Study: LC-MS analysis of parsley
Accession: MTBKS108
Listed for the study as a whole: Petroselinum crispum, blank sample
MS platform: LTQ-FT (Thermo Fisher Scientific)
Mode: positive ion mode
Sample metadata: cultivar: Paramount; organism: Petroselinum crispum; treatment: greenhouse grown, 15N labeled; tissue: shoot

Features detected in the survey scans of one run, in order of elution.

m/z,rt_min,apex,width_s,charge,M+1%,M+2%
347.1700,32.78,1.2e5,19,1,18,-
710.3596,32.78,1.2e5,15,1,28,-
611.1607,32.78,7.0e4,19,1,33,7
498.2545,32.78,3.9e4,19,1,24,-
207.0418,32.78,2.9e4,17,1,13,-
724.3021,32.81,5.4e4,19,1,31,9
385.1258,32.81,2.7e4,21,1,25,-
525.2180,32.85,4.1e4,21,-,-,-
715.3149,32.85,2.7e4,14,1,40,-
542.2444,32.85,2.6e4,21,-,-,-
591.2446,32.88,3.6e4,21,1,30,-
738.2450,32.95,3.1e4,12,1,36,-
520.1660,33.02,6.4e4,27,-,-,-
536.2910,33.02,3.1e4,18,-,-,-
339.2191,33.02,2.7e4,16,1,18,-
291.0839,33.02,2.5e4,22,-,-,-
355.1152,33.05,3.2e4,14,1,19,-
270.1546,33.08,1.1e5,25,1,11,-
298.1859,33.08,8.6e4,22,1,10,-
712.3598,33.12,2.5e4,16,1,30,-
339.0920,33.19,4.6e4,12,-,-,-
471.2070,33.22,4.1e4,20,1,15,-
419.1236,33.25,1.1e5,18,1,13,-
378.1757,33.25,3.3e4,18,1,18,-
309.1626,33.29,4.9e4,14,1,15,-
339.0921,33.32,5.4e4,12,1,15,-
866.3493,33.32,3.5e4,21,1,40,10
498.2543,33.39,5.4e4,14,1,20,-
481.1915,33.39,5.0e4,23,1,20,-
299.1749,33.39,3.5e4,17,1,17,-
498.2180,33.39,3.2e4,25,-,-,-
542.2443,33.39,3.2e4,22,1,22,-
525.2179,33.39,3.1e4,17,-,-,-
386.2019,33.43,6.1e4,16,1,20,-
505.1811,33.43,4.3e4,14,-,-,-
438.1968,33.43,4.2e4,18,1,20,6
512.2336,33.46,2.8e4,16,1,21,-
183.0860,33.50,2.9e4,45,-,-,-
440.2125,33.53,2.8e4,24,1,23,-
396.1863,33.56,4.3e4,16,1,15,-
361.1492,33.56,3.3e4,28,1,19,-
490.2858,33.56,2.9e4,32,1,30,-
366.2121,33.59,8.9e4,20,1,13,-
457.2278,33.62,2.6e4,16,1,14,-
462.2545,33.69,1.1e5,26,1,22,-
511.2362,33.76,7.2e4,16,1,23,-
183.0864,33.76,2.5e4,42,-,-,-
318.1547,33.79,2.3e4,12,1,11,-
483.1839,33.83,2.9e4,26,1,20,-
471.1264,33.83,2.9e4,20,-,-,-
433.1705,33.86,3.7e4,18,1,18,-
882.3604,33.90,1.1e5,12,1,41,11
774.3755,33.90,4.2e4,12,1,33,11
380.1915,33.90,3.8e4,40,1,20,-
279.1981,33.93,2.7e4,12,-,-,-
581.6083,33.93,2.4e4,16,-,-,-
639.2543,33.96,9.9e4,17,1,31,7
318.1546,33.96,6.7e4,15,1,14,-
207.0912,34.00,4.3e4,8,-,-,-
293.1547,34.03,2.5e4,19,1,13,-
507.2120,34.06,5.8e4,11,1,27,-
531.2696,34.06,3.3e4,15,1,34,-
581.6259,34.06,2.6e4,11,-,-,-
526.2367,34.06,2.4e4,32,-,-,-
555.2696,34.09,3.1e4,22,1,37,-
581.6154,34.09,2.4e4,9,-,-,-
635.2709,34.12,3.9e4,19,1,38,25
453.1761,34.15,1.1e5,16,-,-,-
773.2132,34.15,5.0e4,14,1,36,10
557.2487,34.15,3.6e4,12,1,28,-
553.2540,34.15,2.8e4,18,1,26,-
581.6331,34.15,2.7e4,12,-,-,-
526.2408,34.15,2.5e4,12,1,21,-
639.2180,34.19,5.8e4,20,1,34,-
569.2490,34.22,7.3e4,14,1,28,-
557.2853,34.22,5.3e4,12,1,28,-
587.2595,34.26,7.6e4,12,1,26,-
625.2025,34.26,2.9e4,14,1,34,-
591.2003,34.26,2.5e4,14,-,-,-
398.2020,34.29,5.2e4,14,1,19,-
656.2681,34.29,2.9e4,14,-,-,-
595.1919,34.29,2.5e4,12,1,33,-
500.2704,34.33,3.3e4,18,1,21,-
819.2602,34.33,3.0e4,12,1,39,-
580.3175,34.36,4.8e4,14,1,16,-
489.1369,34.36,4.2e4,15,1,21,-
406.1342,34.36,2.9e4,12,-,-,-
581.6032,34.36,2.5e4,27,-,-,-
526.2137,34.36,2.4e4,12,-,-,-
450.1607,34.39,3.2e4,29,1,24,-
415.1599,34.42,1.0e5,17,1,17,-
529.2492,34.42,7.8e4,17,1,24,-
433.1704,34.42,4.7e4,19,1,18,-
918.3820,34.42,2.8e4,15,1,43,-
498.2185,34.46,3.3e4,17,1,33,-
546.2760,34.46,3.3e4,15,1,28,-
526.2221,34.54,2.5e4,23,-,-,-
914.3519,34.54,2.5e4,11,1,40,-
650.0352,34.54,2.4e4,23,-,-,-
253.1644,34.57,7.9e4,13,1,16,-
